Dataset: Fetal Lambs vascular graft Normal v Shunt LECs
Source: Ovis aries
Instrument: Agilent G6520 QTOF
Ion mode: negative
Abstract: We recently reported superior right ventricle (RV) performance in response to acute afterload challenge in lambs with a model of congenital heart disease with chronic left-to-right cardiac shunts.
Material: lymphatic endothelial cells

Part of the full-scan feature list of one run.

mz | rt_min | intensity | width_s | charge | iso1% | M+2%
1186.143 | 9.61 | 1.5e3 | 61 | - | - | -
959.973 | 9.63 | 2.3e3 | 145 | - | - | -
1086.878 | 9.63 | 2.1e3 | 58 | - | - | -
1146.835 | 9.63 | 1.6e3 | 16 | - | - | -
1066.223 | 9.64 | 1.6e3 | 61 | - | - | -
1069.553 | 9.64 | 1.5e3 | 56 | - | - | -
1060.229 | 9.66 | 3.8e3 | 67 | - | - | -
617.551 | 9.66 | 2.4e3 | 200 | - | - | -
733.471 | 9.66 | 2.0e3 | 57 | - | - | -
1145.495 | 9.66 | 1.7e3 | 33 | - | - | -
1128.180 | 9.66 | 1.3e3 | 35 | - | - | -
186.915 | 9.68 | 4.3e3 | 175 | - | - | -
619.548 | 9.68 | 4.1e3 | 200 | - | - | -
1119.190 | 9.68 | 2.8e3 | 128 | - | - | -
1150.162 | 9.68 | 2.7e3 | 200 | - | - | -
390.710 | 9.69 | 1.8e3 | 31 | - | - | -
1048.234 | 9.69 | 1.4e3 | 28 | - | - | -
968.818 | 9.71 | 1.7e3 | 66 | - | - | -
210.960 | 9.71 | 1.7e3 | 7 | - | - | -
173.105 | 9.73 | 4.0e3 | 37 | - | - | -
1108.192 | 9.73 | 1.9e3 | 40 | - | - | -
1008.263 | 9.73 | 1.6e3 | 44 | - | - | -
1088.867 | 9.73 | 1.5e3 | 30 | - | - | -
1184.145 | 9.73 | 1.5e3 | 38 | - | - | -
1061.230 | 9.74 | 2.8e3 | 74 | - | - | -
1005.975 | 9.76 | 1.6e3 | 45 | - | - | -
217.084 | 9.79 | 1.6e3 | 24 | - | - | -
799.417 | 9.81 | 1.4e3 | 35 | - | - | -
856.980 | 9.83 | 1.8e3 | 155 | - | - | -
217.087 | 9.86 | 1.6e3 | 10 | - | - | -
212.021 | 9.89 | 2.6e3 | 26 | - | - | -
131.046 | 9.91 | 2.3e3 | 16 | - | - | -
201.034 | 9.93 | 1.6e3 | 11 | - | - | -
652.518 | 9.94 | 1.6e3 | 14 | 1 | 67 | -
755.984 | 9.96 | 2.1e3 | 167 | - | - | -
144.066 | 9.96 | 1.9e3 | 92 | - | - | -
270.969 | 9.96 | 1.4e3 | 7 | - | - | -
195.051 | 9.98 | 1.3e3 | 18 | - | - | -
857.976 | 9.99 | 2.9e3 | 162 | 1 | 29 | -
155.065 | 9.99 | 1.9e3 | 32 | - | - | -
210.958 | 9.99 | 1.6e3 | 35 | - | - | -
388.828 | 9.99 | 1.3e3 | 34 | - | - | -
164.836 | 10.01 | 2.7e3 | 57 | - | - | -
282.253 | 10.06 | 1.4e3 | 13 | - | - | -
308.099 | 10.08 | 3.9e3 | 16 | - | - | -
214.047 | 10.09 | 2.4e3 | 22 | - | - | -
190.910 | 10.11 | 2.5e3 | 174 | - | - | -
188.912 | 10.13 | 3.4e3 | 173 | - | - | -
295.049 | 10.13 | 1.9e3 | 16 | - | - | -
1177.155 | 10.13 | 1.4e3 | 5 | - | - | -
378.816 | 10.14 | 1.7e3 | 5 | - | - | -
254.081 | 10.14 | 1.6e3 | 5 | - | - | -
146.082 | 10.16 | 4.6e3 | 7 | - | - | -
320.859 | 10.16 | 4.1e3 | 7 | - | - | -
419.825 | 10.16 | 3.8e3 | 7 | - | - | -
221.012 | 10.16 | 3.5e3 | 7 | - | - | -
477.784 | 10.16 | 3.0e3 | 5 | - | - | -
380.814 | 10.16 | 3.0e3 | 5 | - | - | -
374.914 | 10.16 | 3.0e3 | 5 | - | - | -
324.850 | 10.16 | 2.9e3 | 6 | - | - | -
537.740 | 10.16 | 2.9e3 | 4 | - | - | -
303.908 | 10.16 | 2.8e3 | 5 | - | - | -
421.823 | 10.16 | 2.7e3 | 5 | - | - | -
417.831 | 10.16 | 2.6e3 | 7 | - | - | -
535.741 | 10.16 | 2.5e3 | 4 | - | - | -
479.781 | 10.16 | 2.4e3 | 5 | - | - | -
189.040 | 10.16 | 2.4e3 | 11 | - | - | -
168.962 | 10.16 | 2.3e3 | 10 | - | - | -
295.052 | 10.16 | 2.3e3 | 10 | - | - | -
595.698 | 10.16 | 2.2e3 | 4 | - | - | -
262.901 | 10.16 | 1.9e3 | 5 | - | - | -
206.942 | 10.16 | 1.9e3 | 5 | - | - | -
334.020 | 10.16 | 1.9e3 | 5 | - | - | -
438.772 | 10.16 | 1.6e3 | 4 | - | - | -
496.730 | 10.16 | 1.5e3 | 4 | - | - | -
432.873 | 10.16 | 1.4e3 | 4 | - | - | -
359.870 | 10.18 | 4.3e3 | 5 | - | - | -
204.942 | 10.18 | 3.0e3 | 8 | - | - | -
301.910 | 10.18 | 2.9e3 | 5 | - | - | -
258.996 | 10.18 | 2.4e3 | 7 | - | - | -
376.913 | 10.18 | 2.4e3 | 5 | - | - | -
434.869 | 10.18 | 2.3e3 | 4 | - | - | -
245.950 | 10.18 | 2.2e3 | 7 | - | - | -
512.888 | 10.18 | 1.9e3 | 4 | - | - | -
215.886 | 10.18 | 1.8e3 | 41 | - | - | -
344.839 | 10.18 | 1.7e3 | 5 | - | - | -
378.903 | 10.18 | 1.3e3 | 4 | - | - | -
436.866 | 10.18 | 1.3e3 | 4 | - | - | -
127.870 | 10.19 | 4.8e3 | 48 | - | - | -
265.934 | 10.19 | 3.8e3 | 6 | - | - | -
355.966 | 10.19 | 3.3e3 | 4 | - | - | -
226.925 | 10.19 | 3.2e3 | 6 | - | - | -
394.976 | 10.19 | 3.1e3 | 6 | - | - | -
228.918 | 10.19 | 2.5e3 | 4 | - | - | -
213.889 | 10.19 | 2.4e3 | 44 | - | - | -
357.964 | 10.19 | 2.2e3 | 7 | - | - | -
318.954 | 10.19 | 2.0e3 | 7 | - | - | -
415.923 | 10.19 | 2.0e3 | 4 | - | - | -
454.932 | 10.19 | 2.0e3 | 7 | - | - | -
910.033 | 10.19 | 1.5e3 | 7 | - | - | -
